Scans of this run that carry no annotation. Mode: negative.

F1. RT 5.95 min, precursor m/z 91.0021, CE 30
[57.442,100.00]

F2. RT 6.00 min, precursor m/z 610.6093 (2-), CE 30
[90.151,3.99] / [96.968,41.70] / [134.046,46.70] / [134.148,4.14] / [158.924,30.76] / [176.934,5.95] / [192.989,5.49] / [195.522,3.78] / [211.001,7.15] / [227.732,4.24] / [272.957,27.98] / [305.491,4.09] / [328.045,38.28] / [339.079,46.88] / [346.056,100.00] / [357.088,7.04] / [408.012,79.88] / [409.015,4.99] / [419.043,5.23] / [426.024,31.27] / [437.581,5.05] / [605.770,3.88] / [618.398,4.23] / [668.134,5.27] / [686.142,8.12] / [818.657,4.92] / [846.640,4.50] / [984.104,4.60]

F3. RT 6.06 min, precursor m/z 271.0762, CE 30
[54.049,1.20] / [79.956,2.12] / [124.005,2.00] / [128.142,1.63] / [179.012,10.95] / [246.236,1.77] / [268.921,1.68] / [271.076,100.00]

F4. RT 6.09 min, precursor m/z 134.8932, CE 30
[92.024,80.86] / [99.924,2.67] / [107.035,3.69] / [134.893,100.00]

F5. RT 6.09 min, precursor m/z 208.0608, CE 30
[66.033,2.88] / [74.043,3.10] / [108.044,21.69] / [134.060,4.57] / [136.039,3.71] / [136.075,16.37] / [146.060,22.61] / [152.070,7.48] / [161.044,13.06] / [164.071,26.90] / [180.066,39.09] / [181.071,3.56] / [208.061,100.00]

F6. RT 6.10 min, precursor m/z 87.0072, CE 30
[59.012,5.73] / [62.591,2.19] / [80.371,2.44] / [87.007,100.00]

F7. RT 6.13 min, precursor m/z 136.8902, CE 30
[92.049,4.58] / [93.033,99.12] / [93.044,18.37] / [94.028,6.48] / [109.003,5.33] / [136.890,100.00]

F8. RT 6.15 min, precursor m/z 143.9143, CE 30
[99.924,100.00] / [100.075,4.30] / [100.924,8.93] / [143.914,17.74]

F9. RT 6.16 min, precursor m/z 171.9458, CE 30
[74.023,21.83] / [99.924,40.80] / [111.044,3.01] / [111.080,8.14] / [115.919,100.00] / [116.919,9.22] / [127.075,3.81] / [127.956,4.39] / [130.086,26.54] / [154.946,25.61] / [171.946,85.21]

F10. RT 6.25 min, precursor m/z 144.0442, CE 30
[59.012,3.64] / [83.049,3.88] / [99.924,100.00] / [100.924,12.12] / [101.059,3.39] / [144.044,25.12]

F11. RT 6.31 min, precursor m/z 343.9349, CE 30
[80.963,3.40] / [124.006,100.00] / [126.002,3.69] / [166.017,3.24] / [202.050,3.50]

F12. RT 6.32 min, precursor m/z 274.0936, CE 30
[89.023,100.00] / [115.919,5.08] / [116.927,6.26] / [177.902,43.02] / [194.081,27.51] / [274.094,63.87]

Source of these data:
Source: Mus musculus
Instrument: Thermo Q Exactive Orbitrap
Method: negative mode
Treatment: unilateral ischemia-reperfusion (UIR)
Strain: C57BL/6
Time: day 21 after surgery
Material: kidney
Run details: surgery: UIR
Title: The metabolomic resetting effect of FG4592 in AKI to CKD transition-day 21
